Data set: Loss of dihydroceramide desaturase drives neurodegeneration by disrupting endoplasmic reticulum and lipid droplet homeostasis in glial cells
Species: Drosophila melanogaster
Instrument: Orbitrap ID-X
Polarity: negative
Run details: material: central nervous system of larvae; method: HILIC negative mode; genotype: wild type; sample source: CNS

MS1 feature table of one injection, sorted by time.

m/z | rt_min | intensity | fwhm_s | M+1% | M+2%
476.959 | 7.76 | 1.8e3 | 10 | - | -
186.965 | 7.79 | 2.8e3 | 10 | - | -
143.108 | 7.79 | 2.4e3 | 69 | - | -
73.029 | 7.79 | 2.1e3 | 17 | - | -
425.082 | 7.79 | 2.0e3 | 10 | - | -
93.001 | 7.82 | 2.4e4 | 10 | - | -
76.970 | 7.82 | 5.7e3 | 54 | - | -
106.041 | 7.82 | 4.0e3 | 13 | - | -
132.057 | 7.82 | 2.7e3 | 15 | - | -
171.910 | 7.82 | 2.4e3 | 15 | - | -
94.993 | 7.82 | 2.4e3 | 46 | - | -
134.047 | 7.85 | 1.0e4 | 8 | - | -
138.031 | 7.85 | 5.3e3 | 21 | - | -
102.056 | 7.85 | 4.8e3 | 29 | - | -
102.020 | 7.85 | 4.7e3 | 36 | - | -
75.009 | 7.85 | 4.1e3 | 52 | - | -
144.020 | 7.85 | 3.4e3 | 31 | - | -
262.953 | 7.85 | 3.1e3 | 13 | - | -
171.103 | 7.85 | 3.0e3 | 23 | - | -
108.020 | 7.85 | 3.0e3 | 15 | - | -
166.957 | 7.85 | 2.4e3 | 17 | - | -
150.056 | 7.85 | 2.3e3 | 42 | - | -
127.897 | 7.85 | 2.1e3 | 32 | - | -
210.972 | 7.85 | 2.0e3 | 10 | - | -
74.025 | 7.89 | 2.4e4 | 11 | - | -
114.936 | 7.89 | 7.8e3 | 33 | - | -
159.031 | 7.89 | 6.5e3 | 8 | - | -
141.030 | 7.89 | 4.1e3 | 17 | - | -
154.947 | 7.89 | 3.8e3 | 25 | - | -
87.045 | 7.89 | 2.9e3 | 21 | - | -
665.217 | 7.89 | 2.9e3 | 10 | - | -
112.040 | 7.89 | 2.9e3 | 15 | - | -
123.056 | 7.89 | 2.3e3 | 15 | - | -
154.062 | 7.89 | 2.1e3 | 11 | - | -
123.946 | 7.89 | 2.1e3 | 19 | - | -
146.024 | 7.89 | 1.9e3 | 10 | - | -
130.051 | 7.92 | 4.5e3 | 11 | - | -
262.963 | 7.92 | 2.4e3 | 10 | - | -
127.015 | 7.92 | 2.3e3 | 23 | - | -
84.009 | 7.92 | 1.8e3 | 44 | - | -
216.919 | 7.95 | 3.4e3 | 15 | - | -
288.950 | 7.95 | 2.3e3 | 19 | - | -
95.952 | 7.95 | 1.8e3 | 6 | - | -
118.942 | 7.98 | 1.5e4 | 13 | - | -
216.910 | 7.98 | 1.2e4 | 10 | - | -
194.937 | 7.98 | 1.1e4 | 13 | - | -
98.965 | 7.98 | 5.6e3 | 15 | - | -
118.941 | 7.98 | 2.4e3 | 17 | - | -
79.957 | 7.98 | 2.0e3 | 10 | - | -
194.925 | 8.01 | 1.7e4 | 8 | - | -
174.937 | 8.01 | 1.2e4 | 8 | - | -
196.923 | 8.01 | 7.7e3 | 8 | - | -
98.955 | 8.01 | 7.5e3 | 10 | - | -
97.960 | 8.01 | 5.6e3 | 8 | - | -
270.926 | 8.01 | 3.0e3 | 11 | - | -
95.952 | 8.01 | 2.7e3 | 6 | - | -
86.025 | 8.01 | 2.6e3 | 36 | - | -
252.915 | 8.01 | 2.2e3 | 8 | - | -
351.039 | 8.05 | 4.4e3 | 8 | - | -
274.982 | 8.05 | 3.9e3 | 13 | - | -
93.019 | 8.05 | 3.7e3 | 23 | - | -
81.046 | 8.05 | 2.8e3 | 17 | - | -
185.989 | 8.05 | 2.3e3 | 13 | - | -
98.025 | 8.08 | 2.2e4 | 21 | - | -
505.989 | 8.08 | 1.1e4 | 11 | 14 | -
116.927 | 8.08 | 9.7e3 | 8 | - | -
93.000 | 8.08 | 6.0e3 | 76 | - | -
370.979 | 8.08 | 6.0e3 | 10 | - | -
527.959 | 8.08 | 5.7e3 | 11 | - | -
284.911 | 8.08 | 4.5e3 | 10 | - | -
124.040 | 8.08 | 3.5e3 | 13 | - | -
85.029 | 8.08 | 3.4e3 | 13 | - | -
100.040 | 8.08 | 3.0e3 | 19 | - | -
195.906 | 8.08 | 3.0e3 | 8 | - | -
304.935 | 8.08 | 3.0e3 | 13 | - | -
143.916 | 8.08 | 3.0e3 | 17 | - | -
170.997 | 8.08 | 2.7e3 | 40 | - | -
184.983 | 8.11 | 1.6e4 | 15 | 16 | 10
226.942 | 8.11 | 7.7e3 | 11 | - | -
181.052 | 8.11 | 4.3e3 | 138 | - | -
275.053 | 8.11 | 4.1e3 | 10 | - | -
116.934 | 8.11 | 3.5e3 | 33 | - | -
111.056 | 8.11 | 3.4e3 | 27 | - | -
426.022 | 8.11 | 3.2e3 | 11 | - | -
115.040 | 8.11 | 3.1e3 | 40 | - | -
108.020 | 8.11 | 2.9e3 | 8 | - | -
279.233 | 8.11 | 2.9e3 | 145 | - | -
107.050 | 8.11 | 2.3e3 | 15 | - | -
146.025 | 8.11 | 2.1e3 | 17 | - | -
135.020 | 8.11 | 2.0e3 | 46 | - | -
150.067 | 8.11 | 1.8e3 | 15 | - | -
134.047 | 8.14 | 1.2e4 | 57 | - | -
157.052 | 8.14 | 1.1e4 | 8 | - | -
260.125 | 8.14 | 6.1e3 | 10 | - | -
206.968 | 8.14 | 6.0e3 | 19 | - | -
242.115 | 8.14 | 5.4e3 | 10 | - | -
125.900 | 8.14 | 4.8e3 | 25 | - | -
141.030 | 8.14 | 4.5e3 | 11 | - | -
137.035 | 8.14 | 4.5e3 | 13 | - | -
129.019 | 8.14 | 3.8e3 | 19 | - | -
112.040 | 8.14 | 3.3e3 | 42 | - | -
136.040 | 8.14 | 3.3e3 | 29 | - | -
130.931 | 8.14 | 3.1e3 | 40 | - | -
158.036 | 8.14 | 2.9e3 | 11 | - | -
154.942 | 8.14 | 2.8e3 | 19 | - | -
139.051 | 8.14 | 2.7e3 | 15 | - | -
304.945 | 8.14 | 2.2e3 | 17 | - | -
282.963 | 8.14 | 2.2e3 | 19 | - | -
117.046 | 8.14 | 2.1e3 | 65 | - | -
162.067 | 8.14 | 2.1e3 | 50 | - | -
145.051 | 8.14 | 2.0e3 | 57 | - | -
103.999 | 8.14 | 1.9e3 | 73 | - | -
196.938 | 8.14 | 1.9e3 | 23 | - | -
156.041 | 8.14 | 1.8e3 | 10 | - | -
113.036 | 8.17 | 1.8e4 | 21 | - | -
130.051 | 8.17 | 4.9e3 | 17 | - | -
94.013 | 8.17 | 4.6e3 | 67 | - | -
402.011 | 8.17 | 4.3e3 | 8 | - | -
107.934 | 8.17 | 3.9e3 | 29 | - | -
120.057 | 8.17 | 3.6e3 | 36 | - | -
93.035 | 8.17 | 2.4e3 | 11 | - | -
217.022 | 8.17 | 2.3e3 | 23 | - | -
182.036 | 8.17 | 2.1e3 | 84 | - | -
105.019 | 8.17 | 1.8e3 | 19 | - | -
106.041 | 8.21 | 4.3e3 | 54 | - | -
166.957 | 8.21 | 3.6e3 | 8 | - | -
123.056 | 8.21 | 3.0e3 | 31 | - | -
129.030 | 8.21 | 2.3e3 | 10 | - | -
146.036 | 8.21 | 2.1e3 | 23 | - | -
87.003 | 8.21 | 1.9e3 | 42 | - | -
156.946 | 8.24 | 1.4e4 | 19 | - | -
157.123 | 8.24 | 5.8e3 | 15 | - | -
172.958 | 8.24 | 5.6e3 | 17 | - | -
102.056 | 8.24 | 5.4e3 | 21 | - | -
136.052 | 8.24 | 5.2e3 | 17 | - | -
117.929 | 8.24 | 4.4e3 | 17 | - | -
108.020 | 8.24 | 3.2e3 | 27 | - | -
153.030 | 8.24 | 3.0e3 | 21 | - | -
98.967 | 8.24 | 2.8e3 | 36 | - | -
158.082 | 8.24 | 1.9e3 | 33 | - | -
99.045 | 8.24 | 1.9e3 | 17 | - | -
118.918 | 8.24 | 1.8e3 | 33 | - | -
83.025 | 8.27 | 2.4e4 | 10 | - | -
87.009 | 8.27 | 1.0e4 | 307 | - | -
159.031 | 8.27 | 7.3e3 | 10 | - | -
162.031 | 8.27 | 5.3e3 | 19 | - | -
125.900 | 8.27 | 5.1e3 | 8 | - | -
96.977 | 8.27 | 4.7e3 | 243 | - | -
142.041 | 8.27 | 3.7e3 | 25 | - | -
133.041 | 8.27 | 3.7e3 | 10 | - | -
144.057 | 8.27 | 3.2e3 | 56 | - | -
139.051 | 8.27 | 3.2e3 | 13 | - | -
171.103 | 8.27 | 3.1e3 | 34 | - | -
228.950 | 8.27 | 2.8e3 | 17 | - | -
174.947 | 8.27 | 2.8e3 | 36 | - | -
132.057 | 8.27 | 2.7e3 | 34 | - | -
154.942 | 8.27 | 2.2e3 | 10 | - | -
118.951 | 8.27 | 2.1e3 | 17 | - | -
151.051 | 8.27 | 2.1e3 | 13 | - | -
158.047 | 8.27 | 2.1e3 | 19 | - | -
149.036 | 8.27 | 2.1e3 | 23 | - | -
107.050 | 8.27 | 2.0e3 | 27 | - | -
161.047 | 8.27 | 1.9e3 | 46 | - | -
147.056 | 8.27 | 1.8e3 | 48 | - | -
112.052 | 8.30 | 7.8e3 | 338 | - | -
109.041 | 8.30 | 4.6e3 | 17 | - | -
244.953 | 8.30 | 4.2e3 | 8 | - | -
611.146 | 8.30 | 3.5e3 | 10 | - | -
162.982 | 8.30 | 3.4e3 | 46 | - | -
146.025 | 8.30 | 2.4e3 | 42 | - | -
160.015 | 8.30 | 2.0e3 | 88 | - | -
122.025 | 8.30 | 2.0e3 | 29 | - | -
135.045 | 8.33 | 7.4e3 | 65 | - | -
117.019 | 8.33 | 4.5e3 | 29 | - | -
94.979 | 8.33 | 3.9e3 | 12 | - | -
188.957 | 8.33 | 2.5e3 | 8 | - | -
96.009 | 8.37 | 5.3e3 | 48 | - | -
166.973 | 8.37 | 5.3e3 | 13 | - | -
125.900 | 8.37 | 5.2e3 | 21 | - | -
116.927 | 8.37 | 4.8e3 | 6 | - | -
164.072 | 8.37 | 3.8e3 | 19 | - | -
148.052 | 8.37 | 3.7e3 | 69 | - | -
110.025 | 8.37 | 3.2e3 | 31 | - | -
173.047 | 8.37 | 2.4e3 | 54 | - | -
239.140 | 8.37 | 2.2e3 | 88 | - | -
183.067 | 8.37 | 2.2e3 | 90 | - | -
135.056 | 8.37 | 2.1e3 | 21 | - | -
174.040 | 8.37 | 2.0e3 | 10 | - | -
110.036 | 8.37 | 2.0e3 | 15 | - | -
380.016 | 8.37 | 1.9e3 | 10 | - | -
108.045 | 8.37 | 1.8e3 | 29 | - | -
107.025 | 8.40 | 6.0e3 | 111 | - | -
154.947 | 8.40 | 4.9e3 | 21 | - | -
125.036 | 8.40 | 4.5e3 | 17 | - | -
166.957 | 8.40 | 4.0e3 | 12 | - | -
85.029 | 8.40 | 2.7e3 | 11 | - | -
156.057 | 8.40 | 2.4e3 | 73 | - | -
83.025 | 8.43 | 2.5e4 | 17 | - | -
68.014 | 8.43 | 1.4e4 | 84 | - | -
80.965 | 8.43 | 9.6e3 | 271 | - | -
